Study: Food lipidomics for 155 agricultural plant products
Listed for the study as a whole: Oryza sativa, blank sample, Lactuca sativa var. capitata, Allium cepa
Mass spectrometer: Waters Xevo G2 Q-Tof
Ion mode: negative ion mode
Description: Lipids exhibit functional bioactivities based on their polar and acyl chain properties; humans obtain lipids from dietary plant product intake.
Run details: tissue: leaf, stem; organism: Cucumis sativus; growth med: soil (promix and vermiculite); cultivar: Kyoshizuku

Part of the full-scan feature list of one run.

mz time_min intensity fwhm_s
197.8105 2.80 1.1e3 14
831.5039 2.82 1.1e3 4
195.8125 2.84 1.1e3 8
944.5881 2.88 3.6e3 4
945.5899 2.89 2.0e3 5
928.5930 2.89 9.6e2 4
840.5432 2.91 1.9e3 6
856.5365 2.91 1.4e4 3
851.5183 2.97 9.3e3 3
805.5128 2.97 5.1e3 4
841.4948 2.97 3.5e3 4
787.5069 2.97 1.6e3 5
965.4976 2.97 1.3e3 4
835.5228 2.98 5.1e3 5
868.5077 2.98 3.6e3 5
787.4987 2.98 1.9e3 5
789.5203 2.98 1.5e3 5
833.5119 2.98 1.0e3 4
903.4798 2.98 8.3e2 5
825.4939 2.99 1.6e3 6
281.2476 2.99 1.1e3 5
617.4095 3.00 1.1e4 4
607.3768 3.00 2.1e3 5
949.5077 3.00 8.0e2 7
180.8393 3.03 8.0e2 5
195.8117 3.04 8.7e2 3
946.6127 3.05 1.3e3 3
958.5977 3.05 1.1e3 3
871.5656 3.06 1.3e3 2
197.8090 3.07 9.2e2 7
870.5573 3.07 2.5e3 3
945.5934 3.08 8.6e2 3
858.5577 3.09 6.3e3 4
823.4717 3.09 1.4e3 3
842.5618 3.09 1.1e3 5
109.0376 3.09 8.0e2 2
832.5380 3.13 9.5e2 6
838.5273 3.14 1.6e3 4
805.5326 3.14 1.5e3 6
619.4254 3.15 1.9e4 4
734.4818 3.15 5.6e3 3
609.3963 3.15 4.5e3 5
636.4180 3.16 8.2e2 4
744.4887 3.17 1.2e3 3
822.5347 3.18 1.4e3 4
922.6114 3.21 2.3e3 5
935.4609 3.21 1.0e3 5
837.4880 3.22 1.6e5 4
834.5545 3.24 2.1e4 5
853.4936 3.24 9.9e3 5
607.4263 3.24 4.6e3 5
787.4730 3.24 2.5e3 5
818.5619 3.26 2.7e3 6
800.5464 3.26 1.1e3 7
619.4249 3.28 1.7e4 5
953.5542 3.28 2.0e3 5
764.4655 3.28 1.1e3 4
609.3937 3.30 2.3e3 7
158.9760 3.30 1.1e3 9
860.5856 3.30 8.3e2 7
813.4890 3.31 8.3e3 4
665.4252 3.31 8.0e2 4
736.4968 3.32 5.5e3 4
176.8444 3.32 1.1e3 19
765.4746 3.34 9.1e3 4
829.4922 3.34 1.1e3 9
283.2646 3.36 2.3e3 4
621.4406 3.37 2.4e4 4
611.4114 3.37 3.8e3 3
612.4148 3.37 1.2e3 4
801.4906 3.38 4.4e3 4
848.5699 3.38 3.7e3 4
839.5024 3.40 4.0e4 4
967.5678 3.40 3.8e3 4
771.5270 3.40 1.1e3 5
855.5092 3.41 6.6e3 5
955.5698 3.45 2.3e3 4
827.5045 3.45 1.3e3 3
816.5446 3.46 3.7e3 3
997.5643 3.46 1.5e3 3
865.5197 3.46 6.4e3 4
178.8423 3.46 1.4e3 43
180.8384 3.46 8.7e2 13
808.5201 3.46 7.9e2 5
800.5510 3.47 1.9e3 5
738.5091 3.47 1.9e3 4
705.4536 3.49 2.0e4 4
981.5820 3.53 3.3e5 6
815.5010 3.53 3.1e5 7
935.5776 3.53 2.0e4 6
984.5897 3.53 1.8e4 6
995.5980 3.53 1.1e4 6
937.5836 3.53 3.8e3 7
998.5745 3.53 3.6e3 6
831.5058 3.56 3.2e4 8
741.4734 3.56 3.2e4 9
971.5525 3.56 1.2e3 8
823.5347 3.60 3.8e4 7
841.5147 3.60 1.9e4 8
857.5212 3.60 4.2e3 5
791.4984 3.60 2.2e3 9
1600.0603 3.60 1.2e3 7
957.5833 3.63 8.2e3 5
772.5149 3.63 8.7e2 9
734.4787 3.65 4.5e4 6
744.4921 3.65 3.0e4 6
1487.9821 3.65 6.0e3 11
805.5140 3.65 5.0e3 4
843.4183 3.65 1.8e3 7
707.4674 3.68 1.6e4 7
756.4835 3.68 1.7e3 8
1451.9637 3.68 1.1e3 7
765.5190 3.68 9.9e2 8
684.4663 3.68 8.8e2 7
669.4565 3.68 8.4e2 5
817.5159 3.70 2.4e4 5
983.5993 3.70 1.5e4 5
799.5324 3.70 1.1e3 11
857.5467 3.77 1.8e3 12
158.9770 3.77 8.0e2 13
819.5307 3.80 1.2e6 7
758.5467 3.80 8.4e4 5
712.5405 3.80 2.8e4 5
824.5488 3.80 1.7e4 9
836.5260 3.80 1.2e4 7
773.5271 3.80 1.2e4 11
1596.0674 3.80 1.1e4 10
1548.0573 3.80 7.2e3 7
820.4146 3.80 3.8e3 8
1599.0724 3.80 3.5e3 8
683.4691 3.83 3.9e4 9
843.5356 3.83 1.8e4 8
1459.0080 3.83 7.7e3 7
737.5003 3.83 7.0e3 12
1520.0510 3.83 3.1e3 6
1010.6190 3.83 1.6e3 9
959.6000 3.86 9.2e4 6
719.4913 3.86 4.1e4 6
859.5361 3.86 3.6e3 11
709.4859 3.86 3.6e3 14
1494.0239 3.86 3.4e3 8
1598.0758 3.86 1.8e3 10
710.4778 3.86 1.6e3 18
795.5310 3.90 1.9e4 8
745.5060 3.93 7.1e4 6
986.6194 3.93 5.4e3 10
1557.1008 3.93 1.2e3 12
800.5483 3.97 8.2e4 8
721.5029 3.97 4.6e4 14
1470.0281 3.97 2.3e3 12
1444.0200 3.97 1.5e3 10
740.5258 3.97 1.0e3 10
771.5227 3.97 8.4e2 8
712.4941 4.00 1.3e5 8
821.5447 4.00 4.0e4 8
721.5074 4.00 2.2e4 14
1490.0389 4.00 4.9e3 12
1498.0502 4.00 2.6e3 8
1435.0148 4.00 1.4e3 10
839.5386 4.00 1.1e3 15
747.5203 4.03 4.5e4 6
685.4832 4.03 1.2e4 12
1496.0503 4.03 2.7e3 6
1463.0406 4.03 1.1e3 8
1495.0611 4.03 1.0e3 14
1527.0805 4.03 8.2e2 13
826.5635 4.06 1.4e4 10
738.5092 4.06 7.2e3 8
862.5576 4.06 9.4e2 8
659.4697 4.09 1.7e3 9
776.5517 4.09 1.4e3 11
809.5468 4.09 9.4e2 9
847.5617 4.12 8.5e3 6
688.4943 4.12 1.7e3 7
849.5675 4.12 1.2e3 7
865.5593 4.12 9.7e2 7
871.5663 4.14 3.0e3 7
852.5699 4.14 1.5e3 5
100.9320 4.14 8.1e2 12
814.5400 4.15 1.3e4 4
787.5166 4.15 7.7e3 4
711.4997 4.15 3.9e3 7
911.5199 4.15 2.4e3 4
178.8412 4.15 2.1e3 23
176.8443 4.15 1.5e3 9
180.8401 4.15 1.1e3 10
158.9755 4.15 1.0e3 11
797.5445 4.18 3.2e4 6
802.5637 4.18 3.2e4 9
1467.0531 4.18 2.6e3 5
661.4909 4.18 1.6e3 12
1502.0751 4.18 1.5e3 13
1464.0393 4.18 1.4e3 9
742.5441 4.18 8.2e2 10
714.5111 4.21 4.9e4 6
747.5216 4.21 3.9e4 8
1500.0665 4.21 2.8e3 6
1430.0260 4.21 1.6e3 5
823.5616 4.23 2.3e4 8
987.6282 4.23 8.5e3 6
1527.0812 4.23 2.5e3 6
1494.0760 4.23 2.0e3 5
840.5534 4.26 2.5e3 6
1493.0795 4.26 1.0e3 15
937.5393 4.26 1.0e3 8
842.5678 4.26 8.5e2 11
687.5012 4.29 2.8e3 7
773.5382 4.29 1.0e3 8
749.5369 4.31 3.9e4 6
1500.0805 4.31 2.7e3 5
849.5784 4.33 2.1e3 9
1533.1069 4.33 8.6e2 5
828.5791 4.39 2.1e4 8
740.5263 4.39 1.8e4 5
1524.1181 4.39 1.3e3 3
799.5593 4.40 5.9e3 5
778.5596 4.40 1.1e3 7
789.5327 4.40 1.1e3 3
816.5609 4.42 1.8e3 7
766.5441 4.42 1.4e3 6
854.5954 4.42 1.4e3 6
804.5789 4.44 5.3e3 13
100.9338 4.44 1.1e3 6
939.5186 4.44 1.0e3 6
931.4902 4.46 2.0e3 5
1068.4880 4.46 1.3e3 9
826.5709 4.46 1.0e3 7
716.5308 4.48 3.0e3 9
1002.5410 4.48 9.6e2 8
951.5152 4.50 4.5e5 7
965.5325 4.50 1.1e4 7
197.8123 4.50 1.1e3 6
968.5111 4.54 6.5e3 8
1065.4933 4.54 5.3e3 8
941.4897 4.54 2.2e3 9
989.5470 4.54 1.9e3 8
991.5453 4.54 1.6e3 9
1001.5437 4.54 1.1e3 6
991.5348 4.56 2.2e3 9
806.5863 4.56 8.0e2 15
946.6800 4.57 1.4e3 5
815.5442 4.57 1.4e3 6
816.5571 4.57 1.3e3 4
825.5748 4.59 8.4e3 5
842.5692 4.59 2.6e3 5
1012.5383 4.59 1.6e3 5
829.5819 4.59 1.5e3 6
817.5529 4.59 1.2e3 3
689.5086 4.60 9.6e2 5
775.5563 4.60 9.1e2 4
739.5317 4.60 8.7e2 6
742.5392 4.62 7.3e3 5
1013.5226 4.62 1.2e3 4
800.5473 4.62 9.5e2 10
1015.6607 4.64 1.6e3 4
851.5896 4.64 1.1e3 4
830.5907 4.64 9.9e3 8
802.5702 4.68 1.5e3 4
801.5699 4.69 1.8e3 5
367.3584 4.69 9.1e2 3
933.5022 4.70 1.2e3 5
777.5636 4.70 9.4e2 3
582.5299 4.71 1.2e3 4
829.5778 4.71 1.0e3 7
1011.5362 4.72 9.6e2 7
1013.5526 4.73 8.2e2 6
1065.4914 4.75 4.3e3 5
774.6048 4.75 2.1e3 6
966.5297 4.75 1.7e3 5
1013.5434 4.75 1.0e3 6
951.5135 4.77 7.5e4 5
968.5035 4.77 6.1e3 5
990.5277 4.77 3.1e3 5
941.4831 4.77 1.8e3 6
989.5363 4.77 1.5e3 4
195.8140 4.77 1.1e3 7
941.4912 4.78 1.9e3 5
828.5835 4.80 1.1e3 8
827.5903 4.81 1.1e3 7
768.5576 4.83 5.6e3 7
850.6194 4.83 5.1e3 4
877.6410 4.83 4.4e3 5
814.6431 4.83 3.4e3 5
974.6197 4.83 1.4e3 5
176.8452 4.83 1.4e3 8
860.6484 4.84 9.3e3 5
856.6089 4.86 2.5e3 10
508.4757 4.87 1.7e4 5
571.4722 4.87 2.3e3 5
608.4004 4.87 1.3e3 2
471.3869 4.88 8.7e2 4
840.5790 4.89 5.2e3 15
841.5818 4.91 3.0e3 11
176.8432 4.91 1.1e3 13
669.4507 4.91 9.1e2 16
744.5585 4.92 8.1e2 4
857.6080 4.92 1.2e3 8
440.4200 4.93 1.1e3 3
158.9777 4.93 9.4e2 11
450.3556 4.93 9.1e2 6
100.9343 4.93 1.7e3 25
671.4696 4.93 8.2e2 8
935.5207 4.96 8.3e3 4
938.5210 4.96 1.4e3 4
861.6486 4.96 8.3e2 3
842.6282 4.99 2.5e3 3
859.6300 4.99 1.8e3 4
788.6187 4.99 1.0e3 4
832.6091 5.00 3.0e3 4
856.6092 5.00 1.1e3 4
974.7121 5.00 8.2e2 4
768.5654 5.01 1.5e3 6
461.4010 5.03 2.1e3 4
996.7143 5.03 1.1e3 2
854.6060 5.03 9.9e2 4
767.5623 5.03 3.1e3 6
865.6400 5.05 1.6e3 5
875.6694 5.05 3.0e3 4
997.5243 5.05 2.6e3 7
782.5761 5.05 1.3e3 5
989.6481 5.05 7.9e2 4
828.6573 5.05 1.6e3 4
866.6364 5.06 1.6e3 5
891.6542 5.06 3.0e3 4
693.4511 5.06 8.8e2 8
864.6359 5.07 3.1e3 5
874.6636 5.07 5.4e3 5
770.5706 5.08 3.1e3 5
842.5774 5.08 8.9e2 3
926.6280 5.08 8.3e2 4
770.5761 5.08 3.2e3 4
953.5306 5.10 3.8e3 6
998.5246 5.11 1.3e3 7
691.4333 5.11 8.5e2 9
842.5926 5.11 1.7e3 7
830.5855 5.11 8.7e2 5
522.4916 5.12 1.3e3 4
109.0415 5.13 8.3e2 13
969.5270 5.14 5.6e3 8
158.9768 5.15 1.6e3 7
626.5505 5.15 1.0e3 2
986.5139 5.15 8.0e2 5
1083.4916 5.16 9.2e2 3
609.5593 5.16 3.6e3 3
952.5302 5.16 9.5e2 2
877.6238 5.17 3.8e3 4
802.6441 5.17 1.1e3 4
843.6035 5.17 1.0e3 4
453.4322 5.18 1.6e3 3
972.5422 5.18 9.6e2 3
883.5436 5.18 9.5e2 3
693.4477 5.18 8.2e2 6
841.5817 5.18 8.1e2 2
715.5858 5.19 3.7e3 4
812.5767 5.19 2.9e3 3
688.5713 5.19 2.6e3 2
856.6521 5.19 8.8e2 3
698.5940 5.20 4.3e3 4
652.5909 5.20 2.4e3 3
972.7022 5.20 1.5e3 4
180.8420 5.20 8.6e2 6
395.3924 5.21 1.9e3 2
1546.1315 5.21 1.6e3 6
927.5105 5.22 2.8e3 11
956.5319 5.22 2.3e3 3
1287.9307 5.22 2.0e3 4
981.5312 5.22 1.5e3 13
195.8139 5.22 8.7e2 7
989.5003 5.24 1.2e3 9
1081.4142 5.24 9.6e2 8
937.5381 5.26 7.3e5 7
951.5532 5.26 1.8e4 7
939.6953 5.26 3.8e3 7
937.8900 5.26 3.0e3 7
930.5024 5.26 9.8e2 5
954.5343 5.28 7.5e3 11
796.5922 5.28 3.9e3 9
888.6816 5.30 9.7e3 6
842.6719 5.30 2.5e3 8
978.5723 5.30 9.7e2 12
957.5283 5.30 8.4e2 12
1051.5179 5.33 4.6e3 11
988.5677 5.33 1.5e3 10
987.5639 5.33 1.2e3 12
976.5581 5.35 2.7e3 6
975.5667 5.35 2.0e3 9
180.8412 5.35 9.9e2 5
1000.5712 5.35 8.0e2 11
878.6572 5.37 1.7e3 8
905.6733 5.37 1.6e3 6
879.6415 5.38 6.1e3 5
536.5062 5.38 2.9e3 4
869.6162 5.39 2.4e3 13
997.5607 5.41 3.5e3 6
700.6105 5.41 9.3e2 5
872.6826 5.43 3.0e3 6
467.4489 5.43 3.3e3 6
922.6313 5.43 1.2e3 5
860.6433 5.44 3.3e3 6
870.6693 5.45 9.0e3 5
